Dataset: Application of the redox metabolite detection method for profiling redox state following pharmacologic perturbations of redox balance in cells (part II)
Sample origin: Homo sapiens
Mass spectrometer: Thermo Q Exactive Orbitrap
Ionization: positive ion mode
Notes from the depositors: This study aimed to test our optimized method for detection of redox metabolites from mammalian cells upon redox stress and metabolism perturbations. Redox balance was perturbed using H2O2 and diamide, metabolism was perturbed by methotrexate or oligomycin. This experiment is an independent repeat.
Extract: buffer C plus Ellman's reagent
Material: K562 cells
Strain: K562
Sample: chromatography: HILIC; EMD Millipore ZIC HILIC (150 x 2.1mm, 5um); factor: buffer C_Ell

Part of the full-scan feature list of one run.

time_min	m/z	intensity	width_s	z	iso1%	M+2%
4.78	410.174	5.7e5	6	-	-	-
4.78	128.101	4.7e5	13	-	-	-
4.78	307.110	3.8e5	8	-	-	-
4.78	171.103	3.5e5	11	-	-	-
4.78	174.058	3.1e5	11	-	-	-
4.78	111.081	3.0e5	13	-	-	-
4.78	454.134	3.0e5	8	-	-	-
4.78	572.085	2.1e5	11	-	-	-
4.81	166.092	1.1e6	11	-	-	-
4.81	166.074	4.1e5	11	-	-	-
4.81	166.072	3.6e5	13	-	-	-
4.81	166.098	3.3e5	8	-	-	-
4.81	120.045	3.2e5	8	-	-	-
4.81	77.038	3.2e5	13	-	-	-
4.81	789.617	3.0e5	51	-	-	-
4.81	298.114	2.9e5	11	-	-	-
4.81	375.098	2.5e5	15	-	-	-
4.81	594.029	2.4e5	11	-	-	-
4.81	170.081	2.0e5	8	-	-	-
4.81	119.073	2.0e5	11	-	-	-
4.81	79.054	1.8e5	8	-	-	-
4.85	120.086	1.1e6	11	-	-	-
4.85	88.076	4.4e5	47	-	-	-
4.85	200.091	4.1e5	28	-	-	-
4.85	120.087	2.9e5	13	-	-	-
4.85	703.573	2.3e5	45	-	-	-
4.85	313.175	2.1e5	43	-	-	-
4.85	125.071	2.0e5	17	-	-	-
4.85	446.980	1.6e5	19	-	-	-
4.85	189.123	1.4e5	21	-	-	-
4.85	166.065	1.4e5	8	-	-	-
4.85	308.117	1.1e5	6	-	-	-
4.85	252.997	1.1e5	49	-	-	-
4.85	763.595	1.0e5	19	-	-	-
4.85	84.509	8.8e4	45	-	-	-
4.89	86.060	9.1e5	15	-	-	-
4.89	166.080	8.6e5	6	-	-	-
4.89	746.604	4.2e5	53	-	-	-
4.89	126.022	3.5e5	13	-	-	-
4.89	491.983	2.7e5	19	-	-	-
4.89	536.165	2.5e5	64	-	-	-
4.89	744.588	2.1e5	8	-	-	-
4.89	128.070	1.9e5	17	-	-	-
4.89	440.267	1.8e5	32	-	-	-
4.89	172.097	1.7e5	47	-	-	-
4.89	447.973	1.3e5	13	-	-	-
4.89	90.658	9.0e4	21	-	-	-
4.89	84.507	8.9e4	45	-	-	-
4.92	346.160	1.9e5	19	-	-	-
4.92	759.571	1.8e5	23	-	-	-
4.92	168.032	1.7e5	11	-	-	-
4.92	391.284	1.6e5	38	-	-	-
4.92	379.971	1.6e5	13	-	-	-
4.92	255.097	1.5e5	15	-	-	-
4.92	192.086	1.4e5	9	-	-	-
4.92	368.424	9.6e4	9	-	-	-
4.92	512.141	8.8e4	13	-	-	-
4.96	276.144	6.4e5	23	-	-	-
4.96	414.029	2.8e5	9	-	-	-
4.96	345.086	2.7e5	28	-	-	-
4.96	395.126	2.0e5	21	-	-	-
4.96	417.995	1.5e5	9	-	-	-
4.96	143.154	1.4e5	34	-	-	-
4.96	444.031	1.2e5	23	-	-	-
4.96	111.092	1.0e5	9	-	-	-
4.96	482.405	9.6e4	36	-	-	-
4.96	291.126	7.3e4	15	-	-	-
4.96	526.431	6.8e4	17	-	-	-
4.99	420.331	5.2e5	237	-	-	-
4.99	156.065	4.2e5	15	-	-	-
4.99	228.195	2.8e5	144	-	-	-
4.99	90.548	2.5e5	36	-	-	-
4.99	113.107	2.3e5	88	-	-	-
4.99	210.196	2.1e5	88	-	-	-
4.99	174.076	2.0e5	15	-	-	-
4.99	90.546	2.0e5	40	-	-	-
4.99	381.111	2.0e5	21	-	-	-
4.99	367.005	1.7e5	19	-	-	-
4.99	450.933	1.5e5	43	-	-	-
4.99	302.123	1.5e5	15	-	-	-
4.99	396.979	1.3e5	15	-	-	-
4.99	438.378	1.3e5	51	-	-	-
4.99	822.534	1.2e5	30	-	-	-
4.99	718.573	1.1e5	19	-	-	-
4.99	201.123	1.1e5	43	-	-	-
4.99	219.134	9.3e4	17	-	-	-
4.99	200.176	9.2e4	15	-	-	-
4.99	154.086	9.1e4	21	-	-	-
4.99	447.347	8.6e4	15	-	-	-
4.99	192.050	8.2e4	9	-	-	-
4.99	790.621	8.1e4	9	-	-	-
4.99	477.151	7.7e4	21	-	-	-
4.99	704.577	7.5e4	11	-	-	-
4.99	468.215	6.9e4	13	-	-	-
4.99	812.975	6.8e4	9	-	-	-
4.99	338.018	6.1e4	11	-	-	-
4.99	180.102	5.7e4	9	-	-	-
5.03	144.065	5.7e5	19	-	-	-
5.03	182.048	4.5e5	49	-	-	-
5.03	201.087	3.0e5	36	-	-	-
5.03	139.098	2.9e5	15	-	-	-
5.03	157.133	1.8e5	62	-	-	-
5.03	418.932	1.7e5	26	-	-	-
5.03	218.102	1.3e5	23	-	-	-
5.03	830.903	1.1e5	30	-	-	-
5.03	464.373	1.0e5	21	-	-	-
5.03	139.050	1.0e5	26	-	-	-
5.03	141.139	9.4e4	15	-	-	-
5.03	198.043	8.6e4	11	-	-	-
5.03	557.009	8.3e4	13	-	-	-
5.03	532.439	7.7e4	26	-	-	-
5.03	538.163	6.7e4	17	-	-	-
5.03	277.147	6.6e4	15	-	-	-
5.03	344.227	6.2e4	17	-	-	-
5.03	815.634	5.5e4	11	-	-	-
5.06	188.092	2.3e5	23	-	-	-
5.06	440.184	1.6e5	21	-	-	-
5.06	496.938	1.2e5	28	-	-	-
5.06	161.038	1.1e5	17	-	-	-
5.06	263.160	8.6e4	19	-	-	-
5.06	335.192	8.3e4	15	-	-	-
5.10	836.584	1.4e5	26	1	51	-
5.10	204.030	1.2e5	21	-	-	-
5.10	290.134	9.4e4	15	-	-	-
5.10	358.295	6.2e4	17	-	-	-
5.10	242.158	5.6e4	11	-	-	-
5.13	382.033	1.9e5	26	-	-	-
5.13	448.363	1.8e5	32	-	-	-
5.13	159.149	1.2e5	49	-	-	-
5.13	426.169	1.1e5	23	-	-	-
5.13	148.060	1.1e5	43	-	-	-
5.13	116.107	9.5e4	26	-	-	-
5.13	127.123	7.5e4	11	-	-	-
5.13	460.269	7.1e4	11	-	-	-
5.13	272.112	6.3e4	11	-	-	-
5.13	183.068	5.8e4	9	-	-	-
5.13	212.084	5.7e4	11	-	-	-
5.13	289.248	5.2e4	11	-	-	-
5.17	262.164	5.6e5	26	-	-	-
5.17	178.086	4.3e5	17	-	-	-
5.17	340.267	1.1e5	28	-	-	-
5.17	474.009	9.9e4	23	-	-	-
5.17	312.228	8.2e4	19	-	-	-
5.17	250.128	7.2e4	9	-	-	-
5.24	87.100	1.1e6	6	-	-	-
5.24	148.097	5.1e5	13	-	-	-
5.24	122.096	1.8e5	62	-	-	-
5.24	242.113	1.4e5	28	-	-	-
5.24	620.435	1.0e5	23	-	-	-
5.24	600.001	1.0e5	23	-	-	-
5.24	358.233	9.8e4	23	-	-	-
5.24	383.399	9.7e4	11	-	-	-
5.24	560.470	9.1e4	26	-	-	-
5.24	415.211	7.4e4	19	-	-	-
5.24	328.011	6.9e4	11	-	-	-
5.24	282.221	6.7e4	17	-	-	-
5.24	410.185	6.6e4	11	-	-	-
5.24	212.164	5.9e4	15	-	-	-
5.28	630.048	9.2e5	38	1	27	-
5.28	172.116	4.2e5	233	-	-	-
5.28	144.982	3.8e5	94	-	-	-
5.28	427.073	3.0e5	21	-	-	-
5.28	173.092	2.8e5	13	-	-	-
5.28	125.090	2.7e5	101	-	-	-
5.28	298.114	2.5e5	15	-	-	-
5.28	120.065	1.9e5	17	-	-	-
5.28	120.044	1.6e5	19	-	-	-
5.28	273.156	1.3e5	9	-	-	-
5.28	853.890	1.2e5	13	1	82	-
5.28	813.682	1.0e5	28	-	-	-
5.28	172.169	1.0e5	30	-	-	-
5.28	369.213	1.0e5	9	-	-	-
5.28	228.123	9.4e4	38	-	-	-
5.28	168.065	9.2e4	34	-	-	-
5.28	444.331	9.0e4	17	-	-	-
5.28	784.959	7.8e4	19	-	-	-
5.28	191.111	7.7e4	13	-	-	-
5.28	198.112	6.2e4	13	-	-	-
5.31	132.096	9.6e5	11	-	-	-
5.31	202.180	7.0e5	241	-	-	-
5.31	419.315	6.6e5	477	-	-	-
5.31	258.108	6.5e5	15	-	-	-
5.31	732.553	5.4e5	77	1	55	-
5.31	170.096	5.3e5	118	-	-	-
5.31	136.076	4.6e5	15	-	-	-
5.31	787.602	4.3e5	47	-	-	-
5.31	249.184	4.3e5	248	1	16	24
5.31	126.066	4.0e5	17	-	-	-
5.31	138.102	4.0e5	68	-	-	-
5.31	734.568	3.3e5	49	-	-	-
5.31	331.001	3.2e5	239	-	-	-
5.31	158.154	2.6e5	30	-	-	-
5.31	146.060	2.6e5	15	-	-	-
5.31	554.335	2.4e5	13	-	-	-
5.31	747.608	2.0e5	28	-	-	-
5.31	83.060	2.0e5	26	-	-	-
5.31	219.174	1.9e5	136	-	-	-
5.31	339.344	1.8e5	47	-	-	-
5.31	814.630	1.7e5	23	-	-	-
5.31	462.146	1.7e5	19	-	-	-
